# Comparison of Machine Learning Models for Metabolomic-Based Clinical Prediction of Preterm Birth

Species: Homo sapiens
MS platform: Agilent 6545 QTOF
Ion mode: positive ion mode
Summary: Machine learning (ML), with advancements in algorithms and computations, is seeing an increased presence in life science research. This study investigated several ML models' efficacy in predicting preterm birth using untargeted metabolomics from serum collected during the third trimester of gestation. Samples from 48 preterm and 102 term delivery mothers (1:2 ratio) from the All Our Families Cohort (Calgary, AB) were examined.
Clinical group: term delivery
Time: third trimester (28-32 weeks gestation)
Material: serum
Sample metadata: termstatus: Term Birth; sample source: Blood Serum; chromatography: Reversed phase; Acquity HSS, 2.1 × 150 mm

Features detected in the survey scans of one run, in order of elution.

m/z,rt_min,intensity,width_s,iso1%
203.106,10.51,1.5e3,4,-
486.829,10.51,7.7e2,13,-
315.135,10.52,3.6e3,4,17
371.218,10.52,9.5e2,5,-
492.362,10.52,9.0e2,13,-
669.417,10.52,1.0e3,4,36
603.399,10.52,7.6e2,14,65
731.464,10.53,9.8e2,13,78
611.913,10.54,3.8e3,13,59
495.341,10.54,3.1e3,13,35
486.326,10.54,1.6e3,11,-
547.380,10.54,3.2e3,8,-
625.393,10.55,1.4e3,4,35
732.544,10.56,1.5e3,11,-
495.306,10.56,1.5e3,13,85
542.424,10.56,7.5e2,8,-
345.202,10.57,1.7e3,4,20
380.244,10.57,1.5e3,9,-
493.654,10.57,1.1e3,14,-
581.367,10.58,1.7e3,2,32
283.223,10.58,1.5e3,5,-
537.338,10.60,1.6e3,4,38
493.988,10.60,9.0e2,15,86
493.311,10.62,1.7e3,4,46
480.631,10.62,1.6e3,13,-
365.134,10.62,2.3e3,8,21
157.083,10.62,1.1e3,112,-
590.903,10.62,1.1e3,13,-
317.207,10.63,1.9e3,4,-
706.973,10.63,1.1e3,13,80
472.827,10.63,6.0e3,12,49
361.234,10.63,1.6e3,4,22
449.285,10.63,1.4e3,4,27
927.620,10.63,1.1e3,11,-
478.978,10.64,9.8e2,15,-
589.900,10.65,4.5e3,13,-
335.182,10.65,3.8e3,4,15
464.311,10.65,2.1e3,10,-
405.259,10.65,1.5e3,3,21
587.422,10.65,8.5e2,11,-
236.164,10.65,2.4e3,4,18
709.451,10.65,1.4e3,13,84
142.976,10.65,8.9e2,43,-
819.474,10.66,5.7e3,2,27
277.179,10.66,4.4e3,4,18
178.580,10.66,2.9e3,4,23
262.143,10.66,1.4e3,4,-
479.313,10.66,8.4e2,13,54
337.107,10.66,8.1e2,4,-
590.402,10.67,2.9e3,13,-
199.093,10.67,1.3e3,4,28
480.965,10.67,1.1e3,14,52
694.477,10.69,1.7e3,11,-
684.960,10.70,1.7e3,14,69
688.518,10.70,1.2e3,11,-
466.289,10.70,1.1e3,12,-
283.223,10.71,1.4e3,9,22
687.438,10.71,2.3e3,13,65
559.373,10.71,1.1e3,12,-
465.280,10.71,7.6e2,4,-
465.955,10.72,1.3e3,13,-
570.867,10.72,4.8e3,12,37
568.388,10.72,3.0e3,13,35
140.951,10.72,1.5e3,67,-
503.353,10.72,1.2e3,7,26
693.474,10.73,5.5e3,10,-
327.249,10.73,1.7e3,11,-
542.352,10.73,1.0e3,13,-
567.887,10.74,5.3e3,12,20
453.793,10.74,3.9e3,12,-
101.950,10.74,1.1e3,43,-
565.409,10.75,7.9e2,14,-
371.275,10.76,1.3e3,15,-
544.004,10.76,1.1e3,12,-
373.233,10.76,1.7e3,4,22
454.294,10.76,1.2e3,12,-
442.300,10.76,9.4e2,12,49
508.374,10.77,1.8e3,5,26
529.663,10.77,8.7e2,11,55
331.187,10.77,5.4e3,4,18
450.814,10.78,4.5e3,12,-
883.594,10.78,1.8e3,11,41
465.244,10.79,1.0e3,4,-
201.975,10.79,1.0e3,92,-
666.427,10.79,9.7e2,13,-
281.171,10.79,1.8e3,5,14
335.124,10.79,9.5e2,4,-
529.329,10.79,9.3e2,13,-
567.348,10.81,4.0e3,5,26
451.315,10.81,2.1e3,12,31
545.874,10.81,5.2e3,13,68
662.947,10.81,2.2e3,14,85
383.275,10.83,3.2e3,4,20
665.425,10.83,3.1e3,13,73
546.877,10.83,1.1e3,10,-
527.676,10.83,9.1e2,14,77
451.280,10.83,8.6e2,13,-
537.360,10.83,1.1e3,13,61
451.615,10.84,7.6e2,10,-
295.166,10.86,1.4e3,4,-
409.197,10.86,2.5e3,4,25
543.396,10.86,8.5e2,14,-
429.302,10.87,1.2e3,10,33
514.653,10.87,1.1e3,14,87
431.278,10.87,5.2e3,13,14
379.186,10.89,4.7e3,3,20
643.412,10.89,4.0e3,14,66
649.448,10.89,3.2e3,9,29
513.001,10.89,9.4e2,15,92
428.800,10.89,2.6e3,13,-
431.780,10.89,2.5e3,11,-
641.435,10.91,1.8e3,13,45
644.415,10.91,1.1e3,13,-
611.374,10.91,1.1e3,7,36
269.247,10.91,1.0e3,4,-
840.570,10.91,8.9e2,11,27
331.187,10.92,3.2e3,3,20
567.348,10.92,2.1e3,3,-
490.335,10.92,1.5e3,3,35
518.366,10.92,7.7e2,3,-
695.396,10.92,3.5e3,2,31
640.934,10.92,2.7e3,13,-
339.156,10.92,2.6e3,4,19
839.568,10.92,2.5e3,11,-
140.067,10.92,1.4e3,5,-
644.492,10.92,8.7e2,10,-
517.273,10.92,7.6e2,2,-
465.244,10.93,3.6e3,4,21
834.612,10.93,9.1e2,10,-
523.861,10.94,5.3e3,13,-
515.346,10.94,1.0e3,11,-
521.383,10.94,9.3e2,12,56
579.291,10.95,4.0e3,4,29
524.363,10.96,2.6e3,15,40
324.216,10.96,2.4e3,4,22
409.197,10.97,2.0e3,5,-
411.092,10.97,1.2e3,4,35
738.471,10.97,9.5e2,13,58
498.660,10.97,7.6e2,15,-
499.978,10.98,1.1e3,14,86
618.921,10.98,3.2e3,12,65
621.399,11.00,4.9e3,13,24
498.326,11.00,9.5e2,14,-
591.404,11.02,8.2e2,5,-
621.900,11.03,3.0e3,13,-
354.263,11.03,1.0e3,5,-
483.650,11.03,8.8e2,14,-
485.303,11.03,1.2e3,11,-
253.143,11.03,8.0e2,4,-
379.186,11.04,5.2e3,6,20
309.205,11.04,9.7e2,4,-
619.924,11.04,8.0e2,12,-
70.991,11.04,1.9e3,101,-
547.378,11.04,1.5e3,4,33
353.207,11.05,2.0e3,4,26
716.458,11.05,1.1e3,14,-
501.848,11.06,4.6e3,13,53
409.265,11.06,2.8e3,12,-
796.545,11.06,9.3e2,11,-
406.787,11.07,8.0e2,11,46
485.637,11.07,1.0e3,10,-
493.334,11.07,8.5e2,12,64
716.960,11.07,8.1e2,13,-
795.542,11.08,2.5e3,10,-
503.353,11.08,2.2e3,4,-
409.767,11.08,1.3e3,11,31
605.421,11.08,1.3e3,8,34
498.398,11.08,8.7e2,4,-
331.223,11.09,2.3e3,5,19
327.229,11.09,3.8e3,4,20
596.908,11.10,3.2e3,14,67
459.327,11.10,3.0e3,4,27
713.981,11.10,8.6e2,14,77
454.372,11.10,7.7e2,5,-
415.302,11.12,5.4e3,4,22
599.887,11.12,3.1e3,13,36
186.583,11.13,1.1e3,3,-
297.239,11.14,1.3e3,11,-
69.994,11.15,4.7e3,115,-
599.386,11.15,4.7e3,13,-
91.007,11.16,1.3e3,112,-
691.968,11.16,1.2e3,16,87
581.364,11.17,3.0e3,7,-
694.445,11.18,1.5e3,15,75
482.814,11.18,2.8e3,11,33
470.627,11.18,1.0e3,11,68
124.964,11.19,1.2e3,140,-
479.835,11.20,3.8e3,11,50
578.375,11.20,1.1e3,14,-
751.516,11.21,2.1e3,11,42
361.176,11.21,1.6e3,6,24
582.367,11.23,7.9e2,8,-
545.306,11.23,7.7e2,4,-
577.373,11.26,5.3e3,13,55
574.895,11.26,3.2e3,13,62
672.934,11.26,1.4e3,13,-
299.197,11.26,9.7e2,5,-
373.233,11.27,2.2e3,4,20
669.955,11.27,1.6e3,14,-
672.433,11.28,2.0e3,14,-
